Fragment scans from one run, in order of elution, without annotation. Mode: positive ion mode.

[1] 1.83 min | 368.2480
79.0576: 35%; 91.0578: 100%; 103.0589: 55%; 105.0660: 26%; 105.0757: 47%; 107.0573: 28%; 107.0840: 24%; 115.0608: 41%; 116.0738: 28%; 117.0721: 44%; 128.0685: 29%; 129.0716: 56%; 130.0744: 23%; 131.0893: 78%; 133.0696: 36%; 141.0703: 45%; 142.0529: 38%; 142.0813: 26%; 143.0896: 25%; 144.0938: 27%; 154.0815: 41%; 155.0946: 94%; 165.0759: 44%; 167.0893: 48%; 170.1078: 28%; 179.0917: 47%; 181.1083: 46%; 183.1215: 31%; 195.1209: 52%; 196.1327: 26%; 204.1194: 27%; 269.8506: 29%; 287.8377: 31%; 287.8673: 38%; 290.8517: 33%; 305.8759: 28%

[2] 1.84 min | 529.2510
91.0596: 12%; 107.0902: 6%; 117.0740: 10%; 129.0754: 6%; 144.0974: 6%; 217.1230: 5%; 259.1079: 14%; 407.2275: 24%; 425.2414: 100%; 426.2418: 25%

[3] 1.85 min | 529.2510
71.0698: 6%; 86.1066: 5%; 91.0575: 6%; 93.0763: 8%; 119.0888: 5%; 121.1069: 8%; 135.0844: 16%; 137.0848: 5%; 145.0737: 5%; 145.1104: 7%; 182.1331: 8%; 185.0983: 5%; 186.0026: 6%; 210.9855: 11%; 242.1029: 4%; 252.1544: 5%; 259.0984: 10%; 261.1548: 9%; 270.8985: 5%; 312.1279: 5%; 312.2002: 5%; 358.2196: 4%; 360.0781: 5%; 397.0906: 7%; 407.2253: 6%; 425.2400: 100%; 426.2292: 7%; 426.2561: 11%; 445.1533: 8%; 487.2350: 4%

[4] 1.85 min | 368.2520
67.0554: 36%; 77.0440: 42%; 81.0709: 19%; 91.0574: 42%; 93.0738: 18%; 95.0883: 26%; 103.0567: 42%; 105.0731: 70%; 115.0591: 53%; 117.0778: 29%; 119.0547: 29%; 129.0739: 50%; 130.0528: 20%; 131.0888: 35%; 133.0651: 26%; 138.1230: 20%; 141.0735: 28%; 142.0517: 100%; 142.0814: 42%; 144.0946: 47%; 153.0705: 32%; 155.0811: 22%; 155.0904: 22%; 157.1061: 22%; 167.0944: 32%; 169.1097: 26%; 193.1047: 30%; 195.1186: 19%; 236.0165: 20%; 260.1208: 17%; 269.8508: 20%; 287.8619: 36%; 289.8392: 18%; 291.8486: 45%; 309.8481: 20%; 325.1716: 20%

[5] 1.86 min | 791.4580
84.0473: 44%; 84.0847: 56%; 86.0998: 8%; 102.0592: 78%; 115.0924: 7%; 136.0808: 37%; 153.1453: 21%; 154.1288: 100%; 155.1289: 13%; 198.1278: 16%; 199.1500: 65%; 226.1259: 35%; 310.1825: 9%; 482.2479: 10%; 564.2855: 10%; 570.2720: 8%; 576.3099: 7%; 586.2979: 8%; 595.3336: 26%; 596.3444: 11%; 599.3046: 10%; 607.8185: 47%; 608.3207: 34%; 608.8243: 15%; 629.8731: 9%; 653.3773: 13%; 653.8806: 10%; 663.8359: 9%; 664.3391: 10%; 673.3488: 7%; 724.3885: 8%; 734.9226: 8%; 742.4208: 9%; 758.3912: 14%; 783.4619: 10%; 791.4600: 60%

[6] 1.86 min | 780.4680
70.0687: 22%; 84.0486: 13%; 84.0854: 8%; 86.0999: 8%; 101.0750: 5%; 102.0589: 8%; 115.0911: 29%; 119.0529: 6%; 136.0812: 29%; 151.1280: 4%; 153.1435: 15%; 154.1280: 60%; 155.1304: 6%; 198.1283: 15%; 199.1510: 100%; 200.1526: 9%; 226.1248: 43%; 227.1287: 5%; 247.1177: 10%; 249.1662: 5%; 310.1817: 10%; 311.1781: 5%; 389.1978: 4%; 523.2819: 5%; 548.4182: 11%; 549.4182: 5%; 566.4258: 6%; 729.4944: 5%

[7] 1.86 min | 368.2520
77.0437: 26%; 91.0590: 34%; 95.0903: 16%; 105.0734: 26%; 115.0585: 31%; 117.0757: 16%; 119.0887: 48%; 121.0666: 22%; 128.0659: 21%; 129.0730: 20%; 131.0892: 30%; 132.0955: 33%; 141.0766: 34%; 142.0532: 100%; 143.0924: 25%; 144.0987: 30%; 147.0872: 20%; 153.0731: 15%; 154.0824: 16%; 155.0904: 30%; 166.0815: 31%; 167.0893: 49%; 169.1055: 21%; 181.1060: 30%; 183.1022: 19%; 183.1234: 20%; 184.1235: 15%; 193.1079: 18%; 195.1114: 26%; 207.1247: 15%; 209.1090: 17%; 269.8453: 27%; 287.8551: 61%; 290.8433: 24%; 291.0676: 21%; 291.8349: 50%

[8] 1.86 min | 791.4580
70.0701: 15%; 84.0481: 43%; 84.0839: 35%; 91.0578: 10%; 101.0734: 6%; 102.0594: 72%; 115.0919: 12%; 136.0798: 39%; 136.1165: 6%; 153.1437: 11%; 154.1272: 100%; 198.1316: 7%; 199.1519: 49%; 226.1250: 20%; 482.2520: 7%; 496.2634: 7%; 564.2891: 12%; 564.7820: 7%; 586.3085: 11%; 595.3297: 26%; 596.3494: 9%; 599.3176: 7%; 607.8191: 43%; 608.3209: 23%; 608.8280: 10%; 609.3177: 6%; 645.8904: 6%; 653.3790: 12%; 663.3415: 9%; 663.8394: 8%; 720.9106: 9%; 758.4008: 13%; 759.4169: 7%; 782.9443: 11%; 783.4525: 7%; 791.4593: 50%

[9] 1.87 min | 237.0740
81.0755: 17%; 89.0395: 13%; 91.0579: 39%; 94.0697: 14%; 103.0564: 14%; 104.9652: 29%; 109.0788: 14%; 118.0693: 21%; 120.9579: 28%; 121.0846: 20%; 125.0452: 15%; 126.0358: 18%; 128.0519: 32%; 130.0701: 18%; 132.9110: 47%; 133.0822: 13%; 133.9153: 45%; 138.9598: 20%; 149.1118: 15%; 150.9271: 16%; 152.0519: 20%; 152.1067: 19%; 153.0517: 21%; 153.0701: 15%; 154.0752: 34%; 167.0651: 17%; 167.0895: 23%; 178.0853: 24%; 179.0692: 85%; 180.0707: 21%; 181.1026: 16%; 182.0804: 14%; 194.1067: 18%; 206.0770: 100%; 207.0866: 24%; 213.0570: 26%

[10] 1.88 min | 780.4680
70.0682: 25%; 84.0482: 11%; 84.0854: 15%; 86.1002: 7%; 91.0573: 4%; 101.0748: 5%; 102.0585: 11%; 115.0915: 35%; 136.0801: 33%; 137.0805: 5%; 153.1454: 14%; 154.1279: 71%; 155.1288: 5%; 181.1377: 4%; 198.1315: 17%; 199.1504: 100%; 200.1546: 11%; 202.0927: 10%; 226.1248: 33%; 227.1285: 5%; 246.1304: 5%; 247.1136: 10%; 249.1668: 7%; 274.1254: 5%; 310.1844: 14%; 548.4276: 5%; 549.4255: 4%; 566.4375: 7%; 691.3831: 4%; 722.4122: 4%; 729.4835: 7%

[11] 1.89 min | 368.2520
79.0590: 22%; 81.0731: 14%; 91.0561: 13%; 95.0866: 14%; 105.0743: 51%; 115.0590: 27%; 116.0659: 15%; 117.0783: 19%; 118.0721: 21%; 129.0741: 39%; 130.0827: 15%; 131.0844: 21%; 131.0935: 14%; 141.0749: 34%; 142.0522: 31%; 142.0763: 17%; 143.0836: 15%; 143.0923: 22%; 144.0910: 12%; 154.0815: 18%; 167.0874: 30%; 168.0983: 19%; 169.1104: 18%; 175.1424: 12%; 181.1001: 15%; 210.1797: 16%; 223.0368: 16%; 238.1256: 13%; 267.1892: 21%; 270.8591: 16%; 287.8557: 100%; 288.1599: 14%; 289.8380: 27%; 290.8446: 18%; 291.8366: 29%; 305.8533: 17%

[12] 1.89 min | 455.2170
77.0405: 12%; 91.0590: 16%; 105.0737: 70%; 107.0552: 20%; 127.0591: 22%; 127.0888: 9%; 130.0719: 28%; 133.0705: 46%; 135.1431: 8%; 138.1001: 10%; 142.0740: 28%; 145.1084: 14%; 155.0808: 24%; 160.0305: 9%; 165.0635: 8%; 167.0677: 16%; 173.0993: 9%; 181.0800: 17%; 181.0988: 9%; 181.1410: 11%; 187.0824: 9%; 193.0368: 13%; 207.1009: 10%; 211.0371: 37%; 212.0411: 9%; 213.0751: 23%; 220.0013: 15%; 222.1297: 15%; 227.1334: 16%; 234.1990: 9%; 267.1755: 8%; 279.0334: 13%; 283.0506: 13%; 294.2114: 10%; 305.2359: 12%; 455.2145: 100%

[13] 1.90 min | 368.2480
70.0712: 30%; 79.0572: 72%; 91.0588: 75%; 95.0904: 24%; 103.0594: 29%; 105.0395: 36%; 105.0762: 25%; 108.0573: 35%; 117.0797: 27%; 128.0674: 54%; 129.0751: 79%; 131.0937: 33%; 141.0718: 79%; 142.0833: 60%; 153.0737: 49%; 154.0846: 52%; 155.0892: 48%; 156.0919: 46%; 158.1064: 34%; 167.0923: 44%; 167.1165: 44%; 168.0897: 35%; 169.0984: 27%; 169.1167: 25%; 181.1105: 30%; 195.1248: 31%; 196.1173: 26%; 236.0938: 30%; 268.8610: 38%; 269.8515: 46%; 270.8578: 46%; 287.8582: 79%; 288.8643: 26%; 289.8509: 100%; 305.8627: 25%; 313.1104: 45%

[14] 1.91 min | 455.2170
83.0522: 13%; 91.0600: 19%; 101.9768: 8%; 103.0552: 11%; 105.0743: 44%; 107.0544: 14%; 114.1003: 12%; 115.0635: 12%; 117.0769: 19%; 131.0709: 16%; 133.0691: 54%; 135.0189: 11%; 141.1115: 11%; 143.0457: 12%; 171.1049: 16%; 173.0996: 12%; 173.1268: 11%; 174.0985: 19%; 181.0368: 12%; 186.0962: 18%; 193.0343: 12%; 195.0515: 18%; 208.1765: 12%; 213.0687: 58%; 226.1384: 11%; 235.1263: 11%; 237.1238: 17%; 240.1457: 22%; 242.8194: 8%; 253.1900: 11%; 273.0303: 23%; 283.0893: 9%; 345.7966: 14%; 350.8131: 20%; 428.2693: 11%; 455.2192: 100%

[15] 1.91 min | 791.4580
84.0488: 41%; 84.0850: 44%; 86.1005: 20%; 102.0578: 100%; 115.0930: 14%; 136.0797: 70%; 140.1131: 16%; 153.1425: 49%; 154.1299: 98%; 198.1342: 20%; 199.1555: 29%; 200.1520: 15%; 310.1834: 14%; 319.1823: 15%; 358.0178: 19%; 369.2883: 14%; 371.1278: 14%; 443.7353: 17%; 457.2464: 18%; 482.2572: 22%; 496.2680: 20%; 595.3308: 55%; 607.8206: 73%; 608.3094: 19%; 629.8740: 17%; 653.8806: 16%; 654.3213: 14%; 684.8841: 27%; 712.3342: 13%; 721.4302: 16%; 758.3972: 27%; 769.4369: 19%; 769.7943: 15%; 782.4614: 29%; 791.4596: 77%

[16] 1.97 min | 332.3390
240.2745: 100%; 241.2802: 15%; 278.8914: 6%; 332.3379: 10%

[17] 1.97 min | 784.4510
70.0691: 8%; 84.0485: 53%; 102.0592: 74%; 115.0912: 14%; 136.0828: 28%; 140.1121: 85%; 167.1234: 12%; 185.1340: 100%; 198.1312: 7%; 226.1246: 15%; 322.0651: 6%; 463.2298: 6%; 482.2502: 17%; 521.8201: 6%; 543.7720: 7%; 557.2811: 9%; 558.2603: 6%; 595.3369: 16%; 596.3331: 6%; 600.8120: 11%; 644.3555: 8%; 646.3718: 10%; 646.8817: 10%; 656.8254: 9%; 678.2993: 6%; 705.4161: 7%; 734.9182: 9%; 740.3489: 6%; 758.3848: 10%; 784.4420: 15%

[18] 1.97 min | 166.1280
77.0431: 12%; 78.0432: 4%; 79.0588: 13%; 80.0538: 26%; 80.0641: 13%; 81.0588: 25%; 83.9354: 5%; 91.0611: 10%; 92.0545: 8%; 93.0607: 20%; 94.0688: 100%; 95.0710: 23%; 96.0838: 19%; 96.9658: 19%; 102.0497: 11%; 103.0589: 6%; 108.0850: 73%; 109.0900: 11%; 115.0574: 9%; 120.0860: 4%; 122.1004: 25%; 123.1048: 10%; 123.1162: 4%; 127.0623: 16%; 128.0598: 6%; 139.0594: 9%; 141.0618: 6%; 152.0686: 7%; 153.0757: 9%; 163.0552: 7%; 164.0725: 4%

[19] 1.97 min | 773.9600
70.0695: 13%; 84.0485: 9%; 102.0589: 6%; 115.0919: 23%; 136.0806: 26%; 140.1116: 48%; 167.1226: 6%; 185.1343: 100%; 186.1381: 8%; 198.1294: 10%; 226.1248: 21%; 247.1125: 9%; 296.1682: 10%; 344.1712: 4%; 534.4031: 10%

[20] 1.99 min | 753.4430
84.0494: 39%; 86.0996: 21%; 102.0581: 46%; 115.0930: 9%; 129.1049: 13%; 136.0811: 13%; 140.1133: 98%; 141.1114: 23%; 153.1439: 10%; 167.1256: 13%; 185.1345: 100%; 188.1159: 9%; 195.1150: 14%; 209.0909: 28%; 254.2569: 13%; 296.1679: 12%; 404.2362: 41%; 446.2867: 28%; 455.1423: 11%; 517.2874: 11%; 518.2606: 10%; 518.2888: 16%; 518.7714: 19%; 532.2846: 11%; 562.3043: 11%; 626.3628: 11%; 626.8475: 13%; 655.8203: 10%; 681.3888: 16%

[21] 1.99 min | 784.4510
70.0675: 14%; 84.0480: 53%; 86.1023: 7%; 95.0910: 6%; 102.0588: 45%; 115.0914: 5%; 129.0719: 11%; 136.0788: 34%; 139.1300: 4%; 140.1112: 66%; 141.1190: 6%; 185.1334: 100%; 186.1366: 10%; 226.1294: 11%; 246.1311: 5%; 296.1637: 5%; 478.2194: 6%; 482.2448: 10%; 496.2695: 5%; 528.2764: 6%; 534.4001: 8%; 556.2554: 5%; 557.2737: 9%; 569.3676: 5%; 595.3258: 13%; 611.2911: 5%; 646.8753: 7%; 659.3344: 4%; 713.3359: 5%; 758.4005: 10%; 759.3939: 7%; 775.9694: 5%; 784.4405: 14%

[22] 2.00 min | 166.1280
77.0420: 11%; 78.0343: 4%; 79.0593: 14%; 79.0695: 4%; 80.0553: 27%; 81.0588: 12%; 83.9313: 19%; 91.0598: 9%; 92.0636: 5%; 93.0631: 18%; 94.0681: 100%; 95.0750: 35%; 96.0858: 26%; 96.9631: 9%; 102.0542: 5%; 103.0632: 5%; 106.0718: 5%; 108.0863: 52%; 112.9621: 4%; 113.0471: 8%; 114.0528: 5%; 115.0575: 8%; 118.0703: 11%; 120.0823: 7%; 122.1003: 37%; 127.0633: 6%; 128.0522: 4%; 130.0711: 10%; 139.0538: 5%; 140.0517: 5%; 140.0655: 5%; 150.0431: 11%; 152.0677: 4%; 153.0659: 9%; 163.0645: 6%; 164.0673: 21%

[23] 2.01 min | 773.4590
70.0684: 19%; 84.0492: 8%; 86.1000: 7%; 102.0588: 14%; 115.0908: 29%; 116.0957: 8%; 135.0852: 5%; 136.0800: 26%; 140.1120: 54%; 167.1250: 8%; 185.1340: 100%; 186.1428: 7%; 198.1285: 16%; 209.0940: 5%; 226.1255: 24%; 227.1320: 6%; 247.1136: 8%; 264.1389: 5%; 265.1170: 5%; 296.1730: 8%; 344.1689: 4%; 368.2841: 5%; 374.2268: 4%; 389.1862: 5%; 413.2314: 7%; 525.7512: 5%; 534.4011: 10%; 537.8373: 6%; 552.4100: 7%

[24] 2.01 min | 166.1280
80.0537: 29%; 83.9319: 18%; 91.0599: 16%; 93.0578: 12%; 94.0688: 89%; 95.0803: 10%; 96.9646: 9%; 97.0874: 7%; 98.0660: 6%; 103.0574: 17%; 105.0745: 6%; 107.0727: 12%; 108.0857: 100%; 109.0896: 6%; 115.0576: 34%; 120.0816: 10%; 122.0632: 8%; 122.0920: 8%; 123.1010: 14%; 124.0267: 10%; 127.0596: 25%; 128.0645: 7%; 139.0596: 17%; 140.0493: 12%; 140.0654: 12%; 140.1207: 9%; 141.0759: 15%; 142.0650: 10%; 142.8358: 9%; 148.1141: 7%; 153.0676: 12%; 154.0834: 8%; 162.0436: 8%; 163.0628: 36%; 164.0576: 13%; 164.0686: 24%

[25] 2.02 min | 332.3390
91.0581: 100%; 92.0624: 5%; 136.0663: 12%; 240.2765: 19%; 241.2821: 4%

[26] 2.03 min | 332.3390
91.0580: 100%; 136.0658: 14%; 240.2760: 19%

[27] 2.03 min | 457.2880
95.0859: 3%; 115.0605: 3%; 115.0891: 2%; 117.0693: 3%; 119.0938: 3%; 120.0805: 2%; 129.0744: 4%; 130.0502: 2%; 135.0900: 3%; 136.0794: 3%; 145.0804: 2%; 148.0682: 2%; 148.0807: 2%; 149.1029: 2%; 154.0126: 3%; 164.0854: 3%; 169.1094: 3%; 171.1239: 3%; 176.1239: 4%; 184.1132: 2%; 187.9899: 3%; 189.1621: 3%; 203.0610: 13%; 219.1292: 2%; 240.1845: 2%; 251.2058: 2%; 256.0971: 3%; 260.0986: 4%; 286.2603: 3%; 295.2314: 6%; 334.1364: 2%; 337.2404: 4%; 338.2556: 3%; 363.1980: 3%; 431.2703: 3%; 457.2878: 100%

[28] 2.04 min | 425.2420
108.0842: 7%; 129.0735: 16%; 130.0699: 8%; 145.1040: 9%; 146.0965: 19%; 149.0303: 10%; 149.1385: 7%; 161.1401: 8%; 173.1065: 7%; 179.0515: 10%; 180.9993: 9%; 181.0292: 7%; 184.0774: 10%; 193.1083: 10%; 194.1064: 8%; 199.1184: 11%; 204.9562: 8%; 208.9910: 10%; 210.9993: 11%; 213.0973: 32%; 214.0921: 7%; 217.1271: 23%; 223.1767: 13%; 245.1132: 12%; 259.1038: 42%; 281.1649: 8%; 291.0699: 8%; 293.2334: 9%; 311.1791: 8%; 317.2747: 7%; 317.3445: 9%; 320.0140: 15%; 363.2079: 23%; 366.8393: 11%; 407.2297: 8%; 425.2407: 100%

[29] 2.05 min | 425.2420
87.1058: 7%; 114.1118: 14%; 121.1077: 6%; 140.9745: 10%; 144.0834: 10%; 159.1286: 9%; 169.0905: 12%; 171.9951: 7%; 173.1015: 7%; 181.1035: 18%; 193.1064: 6%; 195.0567: 7%; 206.1091: 7%; 215.1488: 8%; 217.1306: 9%; 231.0989: 8%; 235.0052: 14%; 237.0238: 7%; 241.0908: 10%; 247.0043: 16%; 252.0284: 6%; 255.0564: 8%; 259.1000: 30%; 264.2432: 8%; 291.0673: 11%; 293.1795: 20%; 295.1801: 11%; 309.1579: 10%; 309.2896: 8%; 312.0660: 14%; 327.1041: 13%; 347.8071: 10%; 381.2086: 11%; 408.2239: 6%; 408.2497: 12%; 425.2396: 100%

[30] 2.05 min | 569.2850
70.0701: 4%; 91.0593: 5%; 95.0547: 4%; 103.0610: 5%; 109.8845: 6%; 120.0906: 7%; 131.0902: 4%; 135.0868: 9%; 136.0865: 9%; 136.1140: 4%; 137.0643: 6%; 158.1063: 5%; 170.1157: 4%; 173.1001: 10%; 201.0428: 25%; 201.1371: 6%; 203.0593: 20%; 204.0599: 4%; 209.1240: 4%; 213.0929: 4%; 223.1603: 6%; 231.0559: 5%; 245.0776: 4%; 293.1823: 5%; 363.1966: 6%; 376.0681: 3%; 379.1846: 46%; 380.1917: 5%; 389.2215: 11%; 391.2336: 47%; 392.2322: 7%; 393.2462: 7%; 394.0835: 6%; 407.2270: 5%; 409.2774: 4%; 569.2844: 100%

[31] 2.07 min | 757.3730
95.0491: 1%; 107.0549: 2%; 135.0852: 21%; 140.1121: 1%; 145.0945: 2%; 173.1029: 2%; 197.1373: 3%; 209.1251: 17%; 234.1183: 1%; 250.1660: 1%; 290.1443: 6%; 458.2261: 5%; 473.2828: 1%; 560.2399: 1%; 562.2686: 1%; 675.4748: 1%; 757.3721: 100%

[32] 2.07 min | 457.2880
65.0460: 2%; 69.0678: 3%; 70.0675: 1%; 85.0338: 2%; 91.0532: 3%; 105.0729: 1%; 107.0518: 5%; 118.0766: 1%; 119.0886: 4%; 120.0857: 3%; 126.1298: 1%; 132.9975: 4%; 136.1548: 2%; 142.0788: 2%; 146.0661: 2%; 147.0836: 2%; 156.0777: 1%; 157.1071: 2%; 158.1027: 1%; 159.0125: 3%; 159.1236: 2%; 179.0931: 1%; 183.0894: 2%; 184.1196: 7%; 185.0485: 3%; 203.0604: 10%; 209.0925: 5%; 230.1776: 2%; 237.1405: 2%; 261.1654: 2%; 277.2240: 4%; 311.8382: 2%; 337.2381: 2%; 356.7794: 1%; 356.8291: 1%; 457.2880: 100%

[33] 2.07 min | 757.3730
107.0515: 6%; 122.1028: 2%; 130.0570: 1%; 133.0688: 1%; 135.0831: 30%; 135.1649: 2%; 136.0852: 2%; 138.1182: 1%; 138.1281: 2%; 156.0677: 2%; 173.1071: 3%; 182.1092: 2%; 191.1123: 1%; 197.1319: 4%; 198.1385: 2%; 199.1488: 4%; 205.1386: 2%; 209.1227: 24%; 217.1444: 2%; 290.1454: 10%; 307.8066: 3%; 326.9769: 2%; 332.0731: 1%; 458.2095: 2%; 458.2330: 8%; 468.1253: 1%; 550.2528: 2%; 659.2061: 1%; 659.3171: 2%; 757.3698: 100%

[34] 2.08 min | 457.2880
115.0550: 5%; 117.0777: 4%; 119.0859: 3%; 121.1087: 2%; 131.0766: 3%; 131.0920: 5%; 135.0876: 3%; 141.0661: 5%; 143.0940: 3%; 146.0657: 3%; 151.1291: 2%; 167.0612: 3%; 173.1305: 3%; 174.1259: 2%; 181.1342: 2%; 182.1045: 3%; 184.1219: 4%; 185.1213: 6%; 188.0731: 3%; 197.0908: 4%; 197.1204: 2%; 203.0586: 12%; 225.0872: 8%; 234.0948: 2%; 240.1208: 2%; 250.2188: 2%; 270.1286: 3%; 277.0979: 4%; 289.1970: 5%; 295.2311: 2%; 296.2302: 3%; 313.1797: 2%; 337.2472: 2%; 360.2915: 6%; 376.0775: 3%; 457.2848: 100%

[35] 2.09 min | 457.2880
91.0583: 9%; 93.0556: 10%; 93.0666: 8%; 107.0862: 6%; 108.0846: 21%; 117.0771: 8%; 119.0916: 13%; 126.0977: 7%; 136.1159: 12%; 147.0975: 9%; 154.0525: 7%; 154.0754: 12%; 155.0901: 8%; 173.1030: 9%; 180.0924: 9%; 184.1203: 19%; 185.1203: 6%; 188.0765: 8%; 189.1384: 6%; 193.0632: 8%; 196.0839: 6%; 203.0600: 10%; 203.1106: 24%; 207.1091: 6%; 207.9133: 9%; 211.0553: 8%; 226.1393: 12%; 236.1324: 13%; 236.2176: 6%; 252.0894: 8%; 259.1964: 11%; 298.0437: 6%; 321.2234: 7%; 326.8004: 7%; 353.1756: 6%; 457.2872: 100%

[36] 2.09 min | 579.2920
138.0585: 24%; 188.0717: 6%; 192.1015: 5%; 217.0985: 5%; 235.1118: 21%; 238.1144: 7%; 285.1295: 7%; 335.1661: 79%; 336.1750: 12%; 382.1860: 21%; 432.2191: 100%; 433.2247: 25%; 579.2930: 21%

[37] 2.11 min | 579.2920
70.0689: 4%; 138.0554: 17%; 182.1256: 6%; 192.1030: 6%; 217.0987: 8%; 235.1115: 32%; 236.1147: 5%; 238.1091: 7%; 285.1232: 5%; 317.1590: 5%; 335.1653: 63%; 336.1734: 8%; 382.1836: 22%; 383.1782: 4%; 432.2213: 100%; 433.2243: 16%; 579.2938: 32%

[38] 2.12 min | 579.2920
119.0875: 5%; 138.0583: 16%; 139.0453: 6%; 188.0731: 7%; 192.1022: 10%; 201.1209: 4%; 213.1308: 6%; 215.1344: 7%; 235.1115: 27%; 236.1113: 6%; 238.1102: 6%; 335.1668: 55%; 336.1658: 12%; 382.1826: 11%; 414.2408: 4%; 432.2217: 100%; 433.2321: 22%; 579.2979: 27%

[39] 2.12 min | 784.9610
84.0496: 21%; 102.0596: 37%; 135.0827: 14%; 135.1195: 11%; 136.0785: 26%; 140.1111: 45%; 141.1060: 11%; 154.1343: 9%; 175.1452: 9%; 185.1340: 100%; 199.1186: 9%; 199.1472: 10%; 211.1444: 14%; 232.1735: 9%; 254.2553: 12%; 296.1207: 10%; 296.1638: 14%; 338.2667: 17%; 405.7231: 13%; 421.2511: 10%; 425.2376: 13%; 448.2328: 9%; 462.2205: 11%; 496.2739: 9%; 549.7878: 11%; 580.3746: 13%; 580.4241: 12%; 595.2895: 10%; 596.3305: 12%; 644.3520: 9%; 680.3464: 9%; 681.2909: 11%; 689.6251: 8%; 719.4213: 10%; 723.4092: 9%; 777.4550: 8%

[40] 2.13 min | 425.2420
119.0543: 6%; 119.0937: 7%; 129.0777: 5%; 136.0644: 5%; 139.0943: 6%; 146.0632: 5%; 147.0853: 8%; 167.0663: 31%; 170.9223: 6%; 182.0894: 6%; 185.0793: 21%; 188.0725: 5%; 193.0010: 11%; 199.0316: 5%; 202.0405: 6%; 213.0984: 5%; 219.1015: 7%; 222.0984: 5%; 246.1288: 6%; 251.1553: 5%; 259.1027: 48%; 260.1060: 25%; 266.1664: 7%; 273.1366: 7%; 292.0908: 8%; 294.9143: 5%; 308.2611: 8%; 332.8040: 6%; 347.8274: 14%; 359.2431: 5%; 363.2381: 17%; 365.8354: 8%; 378.0608: 5%; 407.2306: 10%; 408.2327: 8%; 425.2376: 100%
